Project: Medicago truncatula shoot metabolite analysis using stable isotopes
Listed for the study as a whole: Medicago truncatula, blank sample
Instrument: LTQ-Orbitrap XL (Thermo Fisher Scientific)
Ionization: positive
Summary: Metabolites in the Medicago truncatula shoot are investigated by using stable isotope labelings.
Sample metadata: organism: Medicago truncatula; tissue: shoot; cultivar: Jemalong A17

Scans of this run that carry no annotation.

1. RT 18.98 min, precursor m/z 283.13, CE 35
{"MZ": [266.15,227.15,210.17], "intensity": [999,418,154]}

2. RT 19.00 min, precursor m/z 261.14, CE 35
{"MZ": [205.11], "intensity": [999]}

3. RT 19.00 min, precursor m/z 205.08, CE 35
{"MZ": [188.16,187.23], "intensity": [999,59]}

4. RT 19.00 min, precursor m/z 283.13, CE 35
{"MZ": [266.11,227.10,210.09], "intensity": [999,469,173]}

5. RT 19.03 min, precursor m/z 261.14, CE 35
{"MZ": [205.13], "intensity": [999]}

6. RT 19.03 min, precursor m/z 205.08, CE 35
{"MZ": [187.97], "intensity": [999]}

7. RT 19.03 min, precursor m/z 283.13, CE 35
{"MZ": [266.13,227.13,210.14], "intensity": [999,467,168]}

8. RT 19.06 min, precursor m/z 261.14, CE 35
{"MZ": [205.07], "intensity": [999]}

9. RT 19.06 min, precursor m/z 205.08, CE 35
{"MZ": [188.03,187.25], "intensity": [999,77]}

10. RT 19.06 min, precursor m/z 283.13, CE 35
{"MZ": [266.15,227.08,210.12], "intensity": [999,460,173]}

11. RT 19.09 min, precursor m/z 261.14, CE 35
{"MZ": [205.08], "intensity": [999]}

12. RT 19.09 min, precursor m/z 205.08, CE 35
{"MZ": [188.07,187.38], "intensity": [999,108]}

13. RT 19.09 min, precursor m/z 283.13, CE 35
{"MZ": [266.12,227.10,209.99], "intensity": [999,479,183]}

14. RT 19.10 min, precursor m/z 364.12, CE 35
{"MZ": [346.26,329.04,328.42,311.07,293.10,266.13,265.02,248.17,207.07,189.12,147.12,135.04,123.01], "intensity": [51,382,112,999,138,34,31,37,129,59,45,52,124]}

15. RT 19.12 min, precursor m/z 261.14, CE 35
{"MZ": [205.11], "intensity": [999]}

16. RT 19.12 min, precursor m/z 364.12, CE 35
{"MZ": [329.01,328.21,311.00,293.05,265.14,231.02,207.08,189.08,147.14,135.03,123.08], "intensity": [488,31,999,144,31,31,152,48,53,41,133]}

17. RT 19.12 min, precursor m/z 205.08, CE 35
{"MZ": [188.07,187.39], "intensity": [999,113]}

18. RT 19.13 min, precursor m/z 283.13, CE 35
{"MZ": [266.14,265.45,227.12,211.19,210.11,155.03,134.04], "intensity": [999,103,513,38,212,32,96]}

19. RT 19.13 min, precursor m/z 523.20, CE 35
{"MZ": [491.17,459.16,391.33,352.07], "intensity": [999,48,39,198]}

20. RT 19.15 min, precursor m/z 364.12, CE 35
{"MZ": [347.03,329.93,329.05,328.43,312.08,311.11,298.99,293.07,266.22,265.14,248.27,207.14,189.08,147.04,135.11,122.99], "intensity": [33,39,449,116,95,999,30,145,51,32,32,123,61,56,47,150]}

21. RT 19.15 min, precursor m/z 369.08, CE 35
{"MZ": [325.20,283.19], "intensity": [999,42]}

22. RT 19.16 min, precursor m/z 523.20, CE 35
{"MZ": [491.17,459.22,391.28,352.08], "intensity": [999,35,44,207]}

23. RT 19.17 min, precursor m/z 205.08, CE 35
{"MZ": [188.10,187.31], "intensity": [999,127]}

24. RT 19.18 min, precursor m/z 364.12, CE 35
{"MZ": [330.11,328.92,312.20,311.10,293.07,265.27,248.09,231.11,207.11,189.07,146.97,135.05,123.09], "intensity": [43,525,64,999,125,37,42,39,135,52,48,49,154]}

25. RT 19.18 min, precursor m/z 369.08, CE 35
{"MZ": [325.15,283.24], "intensity": [999,48]}

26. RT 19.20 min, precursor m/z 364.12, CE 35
{"MZ": [348.10,347.18,330.05,329.20,312.17,311.16,294.17,266.07,249.15,208.22,207.10,124.01,123.01], "intensity": [41,96,433,212,999,185,125,35,36,141,64,72,133]}

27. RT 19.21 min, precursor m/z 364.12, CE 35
{"MZ": [347.10,346.37,329.94,328.89,312.09,311.08,293.07,266.12,248.17,207.05,189.12,147.07,135.07,123.03], "intensity": [37,49,45,544,84,999,128,46,43,147,49,50,41,149]}

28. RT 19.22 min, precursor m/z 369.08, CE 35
{"MZ": [351.18,325.16,283.14], "intensity": [30,999,51]}

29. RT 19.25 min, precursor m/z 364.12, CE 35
{"MZ": [347.12,346.19,345.30,328.89,311.08,310.09,293.10,266.20,265.14,249.12,248.19,246.93,207.06,189.15,161.16,147.01,135.14,123.09], "intensity": [33,67,43,579,999,56,150,40,41,30,30,41,160,48,36,48,50,148]}

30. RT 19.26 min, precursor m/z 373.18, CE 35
{"MZ": [364.39,363.72,360.54,356.16,355.32,354.72,331.38,329.17,327.00,310.37,301.19,260.04,259.00,253.09,212.17,211.09,209.20,177.12,146.88,133.02], "intensity": [35,39,36,49,200,71,67,58,49,32,33,69,51,31,35,999,40,36,33,32]}

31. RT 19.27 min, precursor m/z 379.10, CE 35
{"MZ": [370.34,369.50,362.33,361.21,360.21,347.48,346.35,343.31,338.08,335.24,333.33,318.12,308.15,293.33,289.16,259.19,233.09,217.10,214.97,213.03,208.19,207.24,196.25,185.14,172.30,166.09,131.10,130.01], "intensity": [60,46,81,356,285,52,69,41,38,64,61,35,32,41,147,81,75,999,39,201,48,51,70,683,34,75,40,135]}

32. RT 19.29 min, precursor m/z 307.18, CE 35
{"MZ": [290.18,265.22,248.19,247.20,177.09,115.04,114.07], "intensity": [999,47,64,152,169,73,164]}

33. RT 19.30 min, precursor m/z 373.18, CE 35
{"MZ": [363.80,356.39,355.25,354.60,352.24,345.12,343.01,337.24,331.20,329.09,327.14,326.21,315.29,309.15,284.15,283.07,271.30,260.12,259.11,253.32,242.01,241.22,222.29,211.11,177.11,163.13,147.06,133.19], "intensity": [183,100,640,214,50,231,49,80,84,147,193,52,54,64,110,94,64,84,93,66,71,51,88,999,85,67,102,94]}

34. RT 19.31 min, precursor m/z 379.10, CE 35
{"MZ": [370.02,369.25,362.82,362.21,361.19,360.25,347.25,346.15,344.35,343.25,337.30,336.20,335.23,333.14,332.18,321.22,319.39,315.22,295.07,289.29,288.49,233.01,217.09,212.93,185.07,166.11,131.01,130.04], "intensity": [328,115,92,135,750,396,271,329,79,160,70,78,96,98,73,75,74,72,75,108,68,291,999,69,668,116,93,109]}

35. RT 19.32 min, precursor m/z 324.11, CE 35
{"MZ": [324.19,315.35,314.50,308.05,306.96,306.14,305.12,296.20,295.45,293.32,283.19,282.43,280.56,279.24,277.93,273.63,265.13,263.95,261.42,260.62,259.69,206.17,205.16,195.12,185.08,177.29,153.06,145.07], "intensity": [161,273,153,148,277,999,679,101,100,129,252,144,161,239,222,128,156,233,97,888,754,239,117,357,105,104,122,150]}

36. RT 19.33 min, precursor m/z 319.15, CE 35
{"MZ": [301.90], "intensity": [999]}

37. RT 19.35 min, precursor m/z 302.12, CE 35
{"MZ": [283.99,265.97,248.13,206.15,182.03,162.97,144.99,140.09,127.03,108.98], "intensity": [497,147,56,118,209,442,246,999,104,33]}

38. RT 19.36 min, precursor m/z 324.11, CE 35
{"MZ": [315.03,309.16,307.13,306.15,305.28,295.57,287.26,283.12,282.17,280.76,279.39,263.31,260.79,259.71,251.63,250.46,242.58,240.29,233.45,195.09,185.14,145.03,127.00,109.11], "intensity": [74,58,46,148,204,32,30,56,75,95,70,35,999,732,74,44,35,42,75,142,51,53,45,33]}

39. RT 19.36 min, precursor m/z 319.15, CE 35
{"MZ": [301.89], "intensity": [999]}

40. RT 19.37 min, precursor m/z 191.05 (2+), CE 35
{"MZ": [199.66,188.16,179.38,173.13,170.59,149.09], "intensity": [34,124,999,36,735,33]}

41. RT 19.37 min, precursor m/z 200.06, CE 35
{"MZ": [199.80,190.84,188.57,187.89,183.14,182.03,179.71,178.98,176.96,172.12,170.63,159.02,158.31,154.14,140.05,100.00,75.14,74.11], "intensity": [49,144,223,409,69,258,310,256,48,46,160,999,86,63,100,110,38,300]}

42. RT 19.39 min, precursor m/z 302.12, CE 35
{"MZ": [283.98,266.09,265.48,248.10,206.20,182.20,162.94,145.04,140.04,126.97,109.06], "intensity": [513,120,37,50,111,194,539,270,999,100,33]}

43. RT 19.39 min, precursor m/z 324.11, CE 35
{"MZ": [324.42,315.71,314.54,309.54,307.08,306.22,305.29,304.53,295.79,292.24,280.99,279.36,267.85,264.35,263.45,261.18,260.56,259.66,251.77,251.03,232.81,226.70,212.85,195.19,193.30,185.06,184.16,109.10], "intensity": [63,62,67,36,88,287,114,99,56,37,34,125,52,42,73,213,999,909,100,77,42,35,43,168,41,65,39,46]}

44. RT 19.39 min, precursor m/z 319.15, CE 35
{"MZ": [302.07,301.46], "intensity": [999,403]}

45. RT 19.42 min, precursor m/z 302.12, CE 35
{"MZ": [286.21,285.17,284.07,283.39,281.36,266.19,265.52,248.09,206.11,182.06,162.95,145.00,140.10,126.99,108.89,97.00], "intensity": [40,52,486,88,57,117,32,50,112,195,490,245,999,105,31,30]}

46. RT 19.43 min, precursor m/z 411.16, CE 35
{"MZ": [393.20,379.30,375.17,367.25,351.26,291.20,249.25,231.13,203.12], "intensity": [249,32,46,31,57,147,999,107,33]}

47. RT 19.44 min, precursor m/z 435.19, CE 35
{"MZ": [418.03,417.01,415.23,403.29,399.10,391.16,389.03,381.08,375.31,372.23,371.14,353.69,345.13,310.05,309.13,307.05,303.23,288.99,288.25,274.04,273.14,263.31,249.03,227.18,209.20,169.08,163.04,151.06], "intensity": [174,999,66,52,175,105,119,62,44,45,68,84,45,148,241,74,197,59,46,51,121,81,105,269,48,62,61,127]}

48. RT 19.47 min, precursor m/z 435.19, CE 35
{"MZ": [417.95,417.18,416.47,399.09,391.17,381.12,371.18,353.18,310.09,309.07,308.38,307.16,303.29,289.04,273.87,273.03,272.37,255.95,254.90,249.00,227.07,168.99,165.14,164.10,162.95,151.17,146.98,128.94], "intensity": [287,999,356,368,192,98,156,92,584,839,113,146,155,222,200,349,95,104,183,124,183,77,88,169,129,87,102,199]}

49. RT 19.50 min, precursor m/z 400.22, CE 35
{"MZ": [382.74,382.01,381.28,346.77,294.95,276.99,259.12,258.50,250.90,241.22,220.93,217.04,163.08,145.07,127.13], "intensity": [242,31,35,52,999,113,319,74,550,51,47,66,179,91,30]}

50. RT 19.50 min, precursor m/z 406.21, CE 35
{"MZ": [397.01,388.83,388.06,362.22,361.18,349.27,274.24,273.29,227.17,209.09], "intensity": [31,275,111,110,87,122,60,69,999,90]}

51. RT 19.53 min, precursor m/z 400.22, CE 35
{"MZ": [382.86,382.22,381.41,346.96,294.98,276.94,259.00,258.40,251.00,250.37,241.24,217.07,163.10,145.11], "intensity": [195,73,52,33,999,119,338,39,452,89,44,53,163,66]}
